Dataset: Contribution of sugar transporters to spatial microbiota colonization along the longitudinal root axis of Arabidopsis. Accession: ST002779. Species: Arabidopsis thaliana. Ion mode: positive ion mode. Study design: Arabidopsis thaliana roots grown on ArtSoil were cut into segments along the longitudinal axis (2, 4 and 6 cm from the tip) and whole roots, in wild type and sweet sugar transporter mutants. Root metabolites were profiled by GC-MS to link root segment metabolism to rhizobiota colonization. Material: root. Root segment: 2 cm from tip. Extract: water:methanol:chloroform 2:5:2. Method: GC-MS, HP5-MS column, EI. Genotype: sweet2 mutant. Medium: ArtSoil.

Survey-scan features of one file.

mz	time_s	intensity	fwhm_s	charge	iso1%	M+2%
115.0	519	6.7e4	2	-	-	-
119.0	519	6.4e4	2	-	-	-
177.0	519	5.3e4	2	-	-	-
179.0	519	5.2e4	1	-	-	-
121.0	519	4.3e4	2	1	11	29
77.0	519	3.7e4	3	-	-	-
105.0	519	3.0e4	2	-	-	-
132.1	519	2.8e4	2	-	-	-
163.0	519	2.5e4	2	-	-	-
167.0	519	2.4e4	2	1	13	10
87.0	519	1.7e4	2	-	-	-
61.0	519	1.6e4	2	1	9	16
300.1	520	3.4e6	2	-	-	-
314.1	520	2.6e6	2	1	26	14
283.0	520	8.0e5	2	1	24	15
207.0	520	6.6e5	2	1	21	16
133.0	520	4.7e5	2	1	18	-
193.0	520	4.6e5	2	1	18	22
211.0	520	3.2e5	2	1	15	8
225.0	520	3.1e5	2	1	17	-
131.0	520	1.3e5	2	-	-	-
189.0	520	1.1e5	1	1	22	-
269.0	520	9.6e4	2	1	24	14
181.0	520	6.4e4	1	1	14	23
137.0	520	5.2e4	2	1	13	11
253.0	520	4.3e4	2	1	25	-
165.0	520	4.3e4	2	1	20	-
267.0	520	4.2e4	2	1	30	-
255.0	520	3.4e4	2	1	20	13
197.0	520	1.9e4	1	1	13	-
178.0	520	1.6e4	2	-	-	-
158.1	532	3.9e4	2	1	16	6
174.1	541	7.8e4	1	1	18	9
248.1	541	1.7e4	2	-	-	-
147.1	542	2.8e5	2	1	16	9
73.1	542	7.0e4	2	1	11	-
247.1	542	3.7e4	1	-	-	-
341.0	546	1.4e5	2	1	32	22
73.1	546	7.4e4	2	1	10	-
429.1	546	7.0e4	2	1	42	-
325.0	546	2.8e4	2	1	37	25
431.1	546	2.1e4	2	1	32	13
73.1	557	3.8e4	3	-	-	-
189.0	557	2.2e4	1	1	23	16
292.1	557	1.9e4	1	1	25	17
184.0	560	1.9e4	2	1	13	8
245.1	562	3.3e4	1	1	19	10
221.1	567	2.6e4	2	1	21	12
215.1	570	5.0e4	1	1	19	7
73.1	571	6.0e4	2	1	9	-
145.1	571	4.0e5	2	1	9	-
115.1	571	3.9e5	2	1	9	9
97.1	571	3.7e5	2	1	9	4
127.1	571	2.2e5	2	-	-	-
129.1	571	1.6e5	2	1	12	15
69.1	571	1.1e5	2	-	-	-
111.1	571	8.7e4	2	1	11	28
128.1	571	7.7e4	2	-	-	-
109.1	571	7.6e4	2	-	-	-
72.1	571	4.8e4	2	-	-	-
71.1	571	4.6e4	2	-	-	-
83.1	571	3.6e4	2	-	-	-
87.1	571	3.2e4	2	1	8	21
201.2	571	2.7e4	2	1	16	2
85.1	571	2.5e4	2	-	-	-
114.1	571	2.4e4	2	-	-	-
84.1	571	2.4e4	1	-	-	-
95.1	571	1.7e4	2	-	-	-
110.1	571	1.7e4	2	-	-	-
96.1	571	1.6e4	2	-	-	-
73.1	576	1.6e5	1	1	10	-
133.0	576	1.6e4	1	-	-	-
204.1	576	4.6e5	1	1	19	9
218.1	576	2.8e5	1	1	19	9
147.1	576	1.0e5	2	1	17	10
100.1	576	5.2e4	1	-	-	-
188.1	576	4.2e4	1	-	-	-
278.1	576	3.2e4	1	1	32	14
306.1	576	2.1e4	2	1	31	16
189.1	576	1.8e4	1	-	-	-
116.0	576	1.6e4	1	-	-	-
156.1	579	4.5e4	1	1	15	4
141.1	583	3.2e4	2	1	13	6
201.1	590	2.5e4	2	1	19	10
218.1	594	1.4e5	1	-	-	-
73.1	594	1.2e5	2	1	11	-
117.1	594	7.5e4	1	1	13	5
101.1	594	3.3e4	2	-	-	-
129.0	594	1.8e4	1	-	-	-
100.0	594	1.7e4	1	-	-	-
219.1	594	1.4e5	1	1	24	11
291.1	594	6.0e4	1	-	-	-
292.1	594	3.6e4	1	-	-	-
128.1	594	2.1e4	2	-	-	-
73.1	600	4.8e4	2	1	11	-
221.1	600	5.7e4	2	1	22	14
281.0	600	2.0e4	2	1	31	-
201.1	602	3.1e4	2	1	19	8
373.1	612	1.6e4	2	1	33	19
73.1	613	4.7e4	2	-	-	-
160.1	613	4.4e4	1	1	13	6
130.0	613	2.0e4	2	-	-	-
117.0	613	1.5e4	1	-	-	-
218.1	624	1.8e4	1	1	21	10
243.1	628	2.0e4	2	1	24	11
71.1	643	1.9e4	2	-	-	-
72.1	643	1.6e4	2	-	-	-
73.1	646	4.0e4	2	1	11	-
155.1	647	7.2e4	2	1	14	4
281.0	654	2.2e5	2	1	30	18
327.0	654	8.4e4	2	1	31	21
415.0	654	7.4e4	2	1	41	-
341.0	654	5.3e4	2	1	32	23
221.1	654	2.7e4	3	-	-	-
505.2	654	2.1e4	2	1	35	14
503.2	654	5.5e4	2	1	48	-
399.0	654	3.0e4	2	1	42	-
417.1	654	2.2e4	2	1	29	15
147.0	655	4.5e5	2	1	16	10
73.1	655	4.1e5	2	1	9	15
189.1	655	8.8e4	2	-	-	-
133.0	655	6.0e4	2	1	18	11
175.0	655	4.9e4	2	1	18	18
265.1	655	3.2e4	2	1	27	15
217.1	655	3.2e4	2	1	23	16
117.0	655	2.7e4	2	1	15	17
263.1	655	2.7e4	2	1	29	-
306.1	655	1.8e4	2	-	-	-
233.1	656	2.1e5	2	1	21	9
245.0	656	1.1e5	2	1	21	11
190.1	656	7.4e4	2	-	-	-
191.1	656	5.7e4	2	1	22	9
335.1	656	4.6e4	2	1	30	16
307.1	656	3.6e4	2	1	31	15
101.0	656	3.4e4	2	1	12	17
171.0	656	2.5e4	2	1	17	20
131.0	656	2.2e4	2	-	-	-
73.1	662	5.3e4	2	1	11	-
117.1	662	3.3e4	2	1	14	8
116.1	662	2.1e4	2	-	-	-
159.1	667	1.5e5	2	1	17	5
73.1	667	9.0e4	2	1	10	-
83.1	667	8.2e4	2	1	8	3
155.1	667	8.2e4	2	1	12	6
97.1	667	7.5e4	2	1	9	7
75.0	667	6.2e4	2	1	9	-
216.1	667	5.6e4	2	1	24	6
245.1	667	5.0e4	2	1	23	7
215.1	667	4.8e4	2	-	-	-
143.0	667	4.6e4	2	1	15	27
69.0	667	3.7e4	2	-	-	-
117.0	667	3.1e4	2	1	13	9
139.1	667	3.0e4	2	1	11	-
213.1	667	2.1e4	2	-	-	-
125.1	667	2.0e4	2	-	-	-
111.1	667	1.9e4	2	1	13	-
127.1	667	1.7e4	2	1	17	-
129.0	667	1.5e4	2	-	-	-
231.1	667	2.2e4	2	1	19	8
176.1	674	2.1e4	2	1	15	9
232.1	675	4.7e5	2	1	20	9
218.1	675	8.8e4	2	1	21	8
100.1	675	6.9e4	2	1	12	7
202.0	675	3.6e4	2	1	21	27
188.1	675	3.5e4	2	-	-	-
117.0	675	1.9e4	2	-	-	-
73.1	675	2.4e5	3	1	10	-
133.0	675	1.8e4	3	-	-	-
147.1	676	1.4e5	3	1	16	-
156.1	676	7.1e5	2	1	13	5
258.1	676	8.1e4	2	1	22	10
230.1	676	6.1e4	2	1	21	-
84.0	677	2.9e4	2	-	-	-
174.1	680	1.8e5	2	1	18	8
304.2	680	5.8e4	2	1	32	14
173.1	683	5.6e4	2	1	22	7
97.1	683	4.1e4	2	1	10	20
229.1	683	2.1e4	2	1	23	-
245.1	683	1.9e4	2	1	21	6
159.1	683	1.8e4	2	1	18	9
83.1	683	1.6e4	2	-	-	-
213.1	683	1.6e4	2	1	19	-
73.1	683	5.7e4	3	1	11	-
155.1	683	4.5e4	2	-	-	-
117.0	683	2.8e4	2	1	12	-
231.1	683	1.9e4	2	1	19	7
157.0	683	1.6e4	2	1	17	-
314.1	684	2.9e4	1	1	30	16
263.2	688	5.5e4	2	1	23	7
239.0	691	1.8e4	2	1	24	10
221.1	697	3.6e4	2	1	25	14
217.1	701	2.6e4	2	1	19	10
383.2	707	2.2e4	2	1	26	12
363.1	707	1.9e4	2	1	23	7
148.1	708	1.8e5	2	1	14	1
174.1	708	8.6e4	2	1	14	6
133.1	708	1.7e4	2	-	-	-
159.1	715	2.4e4	2	1	17	8
117.0	716	1.8e4	2	-	-	-
306.1	716	1.7e4	2	1	34	18
